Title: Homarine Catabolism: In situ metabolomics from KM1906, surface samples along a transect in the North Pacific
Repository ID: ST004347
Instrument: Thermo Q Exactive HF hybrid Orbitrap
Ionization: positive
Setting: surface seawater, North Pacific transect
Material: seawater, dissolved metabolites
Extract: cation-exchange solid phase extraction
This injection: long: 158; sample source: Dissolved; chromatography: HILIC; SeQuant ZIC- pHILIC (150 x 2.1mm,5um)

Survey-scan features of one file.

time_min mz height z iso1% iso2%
7.67 95.086 3.3e4 - - -
7.67 84.058 2.8e4 - - -
7.67 251.223 2.6e4 - - -
7.67 244.264 2.0e4 - - -
7.69 103.956 2.6e4 - - -
7.69 303.948 2.6e4 - - -
7.69 332.186 2.2e4 - - -
7.69 360.181 2.1e4 - - -
7.69 172.133 2.0e4 - - -
7.70 492.324 3.4e4 - - -
7.70 130.967 3.3e4 - - -
7.70 191.139 3.1e4 - - -
7.70 66.035 2.8e4 - - -
7.72 141.034 3.9e4 - - -
7.72 98.091 2.8e4 - - -
7.72 153.091 2.0e4 - - -
7.72 165.139 1.6e4 - - -
7.73 138.137 6.4e4 - - -
7.73 166.108 5.0e4 - - -
7.73 161.096 4.8e4 - - -
7.73 142.061 2.6e4 - - -
7.75 574.886 2.9e4 - - -
7.75 183.965 2.7e4 - - -
7.75 336.940 2.5e4 - - -
7.75 202.180 1.9e4 - - -
7.76 708.513 2.2e4 - - -
7.76 248.164 1.8e4 - - -
7.76 314.147 1.7e4 - - -
7.76 416.373 1.7e4 - - -
7.76 212.165 1.5e4 - - -
7.76 95.019 1.4e4 - - -
7.78 151.012 2.1e4 - - -
7.78 199.127 2.0e4 - - -
7.78 101.079 1.9e4 - - -
7.78 230.175 1.6e4 - - -
7.78 295.058 1.5e4 - - -
7.80 111.044 6.0e4 - - -
7.80 282.134 2.2e4 - - -
7.80 343.154 1.8e4 - - -
7.81 335.978 4.2e4 - - -
7.81 234.134 1.7e4 - - -
7.81 520.356 1.7e4 - - -
7.81 145.097 1.7e4 - - -
7.81 107.061 1.7e4 - - -
7.83 135.055 1.8e4 - - -
7.83 82.066 1.6e4 - - -
7.83 213.094 1.5e4 - - -
7.84 202.144 1.6e4 - - -
7.88 93.138 5.5e4 - - -
7.88 112.040 1.9e4 - - -
7.88 200.103 1.7e4 - - -
7.88 71.050 1.6e4 - - -
7.88 142.004 1.5e4 - - -
7.88 133.105 1.4e4 - - -
7.89 109.040 3.8e4 - - -
7.89 126.075 2.1e4 - - -
7.89 445.165 2.0e4 - - -
7.89 137.130 1.8e4 - - -
7.89 456.883 1.7e4 - - -
7.91 230.248 3.9e4 - - -
7.91 105.034 1.7e4 - - -
7.94 240.918 3.4e4 - - -
7.94 378.862 2.1e4 - - -
7.94 286.212 1.5e4 - - -
7.94 105.954 1.5e4 - - -
7.95 155.118 2.1e4 - - -
7.95 114.055 1.7e4 - - -
7.95 252.080 1.7e4 - - -
7.97 89.080 2.6e4 - - -
7.97 71.069 1.8e4 - - -
7.99 142.080 3.8e4 - - -
7.99 164.982 1.5e4 - - -
8.00 230.098 1.9e4 - - -
8.00 141.983 1.8e4 - - -
8.02 186.197 2.6e4 - - -
8.02 86.035 1.8e4 - - -
8.02 196.028 1.7e4 - - -
8.03 127.087 2.4e4 - - -
8.03 396.395 1.9e4 - - -
8.03 402.885 1.8e4 - - -
8.03 110.060 1.8e4 - - -
8.03 209.119 1.6e4 - - -
8.05 97.040 7.7e4 - - -
8.05 96.045 5.5e4 - - -
8.05 69.045 4.5e4 - - -
8.05 234.918 4.1e4 - - -
8.05 85.051 4.1e4 - - -
8.05 156.138 4.0e4 - - -
8.05 123.056 3.8e4 - - -
8.05 141.066 3.7e4 - - -
8.05 144.081 2.8e4 - - -
8.05 113.046 2.5e4 - - -
8.05 188.027 2.3e4 - - -
8.05 136.062 2.2e4 - - -
8.05 106.066 2.0e4 - - -
8.05 131.045 1.9e4 - - -
8.05 416.847 1.8e4 - - -
8.05 319.055 1.6e4 - - -
8.05 107.086 1.4e4 - - -
8.06 96.056 5.3e4 - - -
8.06 195.088 3.3e4 - - -
8.06 107.061 3.1e4 - - -
8.06 162.984 2.9e4 - - -
8.06 166.975 2.2e4 - - -
8.06 430.025 1.9e4 - - -
8.06 230.065 1.6e4 - - -
8.08 120.056 4.5e4 - - -
8.08 80.948 2.3e4 - - -
8.08 122.060 1.8e4 - - -
8.08 121.040 1.7e4 - - -
8.08 171.186 1.7e4 - - -
8.08 108.045 1.6e4 - - -
8.10 73.077 6.6e4 - - -
8.10 171.138 2.7e4 - - -
8.10 70.041 2.0e4 - - -
8.10 128.107 1.9e4 - - -
8.10 84.081 1.8e4 - - -
8.10 73.040 1.7e4 - - -
8.10 105.034 1.7e4 - - -
8.10 153.027 1.6e4 - - -
8.11 300.885 4.1e4 - - -
8.11 168.946 3.9e4 - - -
8.11 202.922 1.8e4 - - -
8.11 142.086 1.7e4 - - -
8.11 252.025 1.6e4 - - -
8.11 134.097 1.6e4 - - -
8.13 125.108 5.2e4 - - -
8.13 111.056 4.9e4 - - -
8.13 107.967 3.2e4 - - -
8.13 140.107 2.8e4 - - -
8.13 140.082 2.4e4 - - -
8.13 159.022 2.3e4 - - -
8.13 202.108 2.2e4 - - -
8.13 227.275 2.1e4 - - -
8.13 360.181 2.0e4 - - -
8.13 147.081 2.0e4 - - -
8.13 98.061 1.9e4 - - -
8.13 279.903 1.8e4 - - -
8.13 84.045 1.7e4 - - -
8.13 101.060 1.7e4 - - -
8.13 164.971 1.6e4 - - -
8.14 124.100 6.7e4 - - -
8.14 98.090 2.2e4 - - -
8.14 357.099 2.1e4 - - -
8.14 151.097 1.7e4 - - -
8.14 176.103 1.5e4 - - -
8.16 97.051 1.9e4 - - -
8.18 142.080 4.0e4 - - -
8.18 153.077 1.9e4 - - -
8.19 556.843 1.6e4 - - -
8.21 159.077 2.2e4 - - -
8.21 96.033 1.5e4 - - -
8.22 133.134 3.3e4 - - -
8.22 338.870 2.0e4 - - -
8.22 179.064 1.8e4 - - -
8.22 324.217 1.6e4 - - -
8.22 95.019 1.5e4 - - -
8.24 235.081 5.6e4 - - -
8.24 190.050 5.3e4 - - -
8.24 212.033 4.1e4 - - -
8.24 316.189 2.7e4 - - -
8.24 230.048 2.4e4 - - -
8.24 552.871 2.3e4 - - -
8.24 244.264 1.7e4 - - -
8.24 213.078 1.6e4 - - -
8.24 141.051 1.5e4 - - -
8.25 212.165 1.6e4 - - -
8.27 117.066 3.8e4 - - -
8.27 150.027 3.7e4 - - -
8.27 163.050 3.1e4 - - -
8.27 290.007 1.9e4 - - -
8.27 126.128 1.4e4 - - -
8.29 222.113 7.4e4 - - -
8.29 97.017 3.9e4 - - -
8.29 188.032 2.3e4 - - -
8.29 182.048 2.3e4 - - -
8.29 226.211 1.6e4 - - -
8.29 262.144 1.6e4 - - -
8.30 102.067 2.2e4 - - -
8.30 158.097 1.7e4 - - -
8.30 218.211 1.5e4 - - -
8.30 209.013 1.5e4 - - -
8.32 199.127 2.3e4 - - -
8.32 72.045 1.7e4 - - -
8.33 169.123 2.0e4 - - -
8.33 168.158 1.9e4 - - -
8.33 334.311 1.8e4 - - -
8.33 158.137 1.6e4 - - -
8.33 101.060 1.5e4 - - -
8.35 121.032 5.6e4 - - -
8.35 134.081 4.5e4 - - -
8.35 212.212 3.8e4 - - -
8.35 185.092 3.3e4 - - -
8.35 166.080 2.0e4 - - -
8.35 261.144 1.8e4 - - -
8.35 243.207 1.7e4 - - -
8.35 680.481 1.6e4 - - -
8.35 213.094 1.6e4 - - -
8.36 138.028 5.4e4 - - -
8.36 147.973 2.4e4 - - -
8.36 132.066 2.2e4 - - -
8.36 123.067 1.6e4 - - -
8.38 337.983 4.8e4 - - -
8.38 165.924 3.4e4 - - -
8.38 122.097 2.9e4 - - -
8.38 93.045 2.8e4 - - -
8.38 137.082 1.7e4 - - -
8.38 174.994 1.5e4 - - -
8.38 398.994 1.5e4 - - -
8.39 107.050 3.2e4 - - -
8.39 439.892 1.9e4 - - -
8.39 145.170 1.7e4 - - -
8.39 142.869 1.6e4 - - -
8.39 232.114 1.4e4 - - -
8.41 258.118 4.8e4 - - -
8.41 142.080 3.9e4 - - -
8.41 149.971 2.5e4 - - -
8.41 395.920 1.8e4 - - -
8.41 179.064 1.7e4 - - -
8.41 97.065 1.6e4 - - -
8.42 162.113 5.5e4 - - -
8.42 218.063 4.1e4 - - -
8.42 167.922 3.6e4 - - -
8.42 121.040 3.0e4 - - -
8.42 228.143 2.7e4 - - -
8.42 207.049 2.3e4 - - -
8.42 193.134 2.1e4 - - -
8.42 114.055 2.0e4 - - -
8.42 196.081 1.9e4 - - -
8.42 250.063 1.8e4 - - -
8.42 251.985 1.7e4 - - -
8.42 164.971 1.5e4 - - -
8.42 122.060 1.5e4 - - -
8.44 185.067 6.4e4 - - -
8.44 289.249 1.9e4 - - -
8.44 185.165 1.8e4 - - -
8.44 124.041 1.6e4 - - -
8.44 127.112 1.6e4 - - -
8.44 182.081 1.5e4 - - -
8.44 208.181 1.5e4 - - -
8.46 199.018 3.2e4 - - -
8.46 105.068 2.5e4 - - -
8.46 90.056 1.8e4 - - -
8.46 420.847 1.5e4 - - -
8.47 335.986 4.5e4 - - -
8.47 193.010 4.3e4 - - -
8.47 156.038 3.1e4 - - -
8.47 276.128 2.8e4 - - -
8.47 113.033 2.7e4 - - -
8.47 140.871 2.1e4 - - -
8.47 314.147 1.8e4 - - -
8.47 331.083 1.8e4 - - -
8.47 266.181 1.5e4 - - -
8.47 357.967 1.5e4 - - -
8.49 156.052 5.7e4 - - -
8.49 174.039 4.5e4 - - -
8.49 216.107 2.2e4 - - -
8.49 185.076 2.1e4 - - -
8.50 340.349 2.2e4 - - -
8.50 157.170 1.7e4 - - -
8.50 197.115 1.6e4 - - -
8.50 87.064 1.6e4 - - -
8.50 136.062 1.6e4 - - -
8.52 206.140 4.0e4 - - -
8.52 189.123 1.5e4 - - -
8.53 130.123 1.7e4 - - -
8.53 157.061 1.6e4 - - -
8.53 82.066 1.6e4 - - -
8.53 88.022 1.4e4 - - -
8.55 236.149 7.3e4 - - -
8.55 216.067 2.5e4 - - -
8.55 144.064 2.1e4 - - -
8.55 304.248 1.5e4 - - -
8.55 262.144 1.5e4 - - -
8.56 167.107 2.0e4 - - -
8.56 248.164 1.9e4 - - -
8.56 153.091 1.9e4 - - -
8.56 155.118 1.8e4 - - -
8.56 89.060 1.8e4 - - -
8.56 176.039 1.6e4 - - -
8.58 148.097 4.0e4 - - -
8.58 261.144 2.2e4 - - -
8.58 101.060 1.6e4 - - -
8.58 708.512 1.5e4 - - -
8.59 180.102 2.9e4 - - -
8.59 131.163 2.6e4 - - -
8.59 188.948 1.5e4 - - -
8.64 160.097 6.6e4 - - -
8.64 181.122 2.0e4 - - -
8.66 402.885 1.8e4 - - -
8.66 114.067 1.7e4 - - -
8.67 165.058 5.2e4 - - -
8.67 129.066 2.0e4 - - -
8.67 141.955 1.5e4 - - -
8.69 170.100 5.3e4 - - -
8.69 173.092 2.7e4 - - -
8.69 140.034 2.7e4 - - -
8.69 198.185 2.3e4 - - -
8.69 340.348 1.6e4 - - -
8.70 166.975 2.1e4 - - -
8.70 416.374 1.9e4 - - -
8.70 125.096 1.7e4 - - -
8.72 209.154 1.7e4 - - -
8.72 143.082 1.7e4 - - -
8.72 209.013 1.4e4 - - -
8.73 129.102 2.0e4 - - -
8.73 204.114 2.0e4 - - -
8.75 79.125 2.7e4 - - -
8.75 211.960 2.5e4 - - -
8.76 274.012 6.4e4 - - -
8.76 485.101 1.7e4 - - -
8.78 120.066 3.9e4 - - -
8.78 252.031 1.8e4 - - -
8.78 210.093 1.7e4 - - -
8.80 322.910 2.6e4 - - -
8.80 315.039 2.5e4 - - -
8.80 314.005 1.8e4 - - -
8.80 98.091 1.8e4 - - -
8.80 130.123 1.6e4 - - -
8.81 154.086 2.2e4 - - -
8.81 140.107 2.1e4 - - -
8.81 340.349 2.0e4 - - -
8.81 147.080 1.7e4 - - -
8.81 294.973 1.7e4 - - -
8.81 354.994 1.7e4 - - -
8.81 396.395 1.7e4 - - -
8.81 164.971 1.5e4 - - -
8.83 227.275 2.1e4 - - -
8.83 289.249 1.7e4 - - -
8.83 222.950 1.5e4 - - -
8.84 213.976 2.5e4 - - -
8.84 217.118 2.2e4 - - -
8.84 430.025 1.9e4 - - -
8.86 356.881 5.4e4 - - -
8.86 229.082 3.5e4 - - -
8.86 188.027 2.8e4 - - -
8.88 213.060 2.9e4 - - -
8.88 145.170 1.9e4 - - -
8.88 170.154 1.7e4 - - -
8.88 123.067 1.5e4 - - -
8.89 116.053 1.6e4 - - -
8.92 224.128 6.2e4 - - -
8.92 147.984 2.9e4 - - -
8.92 168.066 2.4e4 - - -
8.92 266.101 1.7e4 - - -
8.94 218.936 6.7e4 - - -
8.94 178.108 4.1e4 - - -
8.94 202.922 2.3e4 - - -
8.94 126.075 1.5e4 - - -
8.96 127.050 5.3e4 - - -
8.96 255.021 2.2e4 - - -
8.97 157.029 1.8e4 - - -
8.99 168.946 4.3e4 - - -
8.99 240.918 3.5e4 - - -
8.99 161.983 3.1e4 - - -
8.99 194.103 2.2e4 - - -
8.99 168.158 1.8e4 - - -
8.99 96.958 1.7e4 - - -
8.99 268.250 1.7e4 - - -
8.99 90.056 1.6e4 - - -
9.00 212.033 4.0e4 - - -
9.00 279.903 2.2e4 - - -
9.00 207.041 1.5e4 - - -
9.00 203.956 1.5e4 - - -
9.00 99.092 1.4e4 - - -
9.02 152.071 2.9e4 - - -
9.02 139.977 2.2e4 - - -
9.02 157.170 1.8e4 - - -
9.02 117.066 1.7e4 - - -
9.02 114.067 1.7e4 - - -
9.02 106.075 1.6e4 - - -
9.03 338.870 2.3e4 - - -
9.05 300.885 4.2e4 - - -
9.05 205.947 3.8e4 - - -
9.05 155.082 3.8e4 - - -
9.05 416.848 2.0e4 - - -
9.05 319.055 1.8e4 - - -
9.06 199.939 2.1e4 - - -
9.06 227.277 2.0e4 - - -
9.06 207.071 1.8e4 - - -
9.06 425.267 1.5e4 - - -
9.08 144.928 5.4e4 - - -
9.08 118.050 2.4e4 - - -
9.08 193.095 2.2e4 - - -
9.08 378.863 2.2e4 - - -
9.08 162.929 1.9e4 - - -
9.09 100.040 5.0e4 - - -
9.09 195.000 4.4e4 - - -
9.09 395.053 3.3e4 - - -
9.09 224.992 2.9e4 - - -
9.09 78.956 2.9e4 - - -
9.09 280.900 1.7e4 - - -
9.09 315.921 1.5e4 - - -
9.09 155.107 1.5e4 - - -
9.11 71.050 1.8e4 - - -
9.11 198.128 1.8e4 - - -
9.11 152.128 1.7e4 - - -
9.11 259.039 1.7e4 - - -
9.11 126.075 1.5e4 - - -
9.13 120.096 4.4e4 - - -
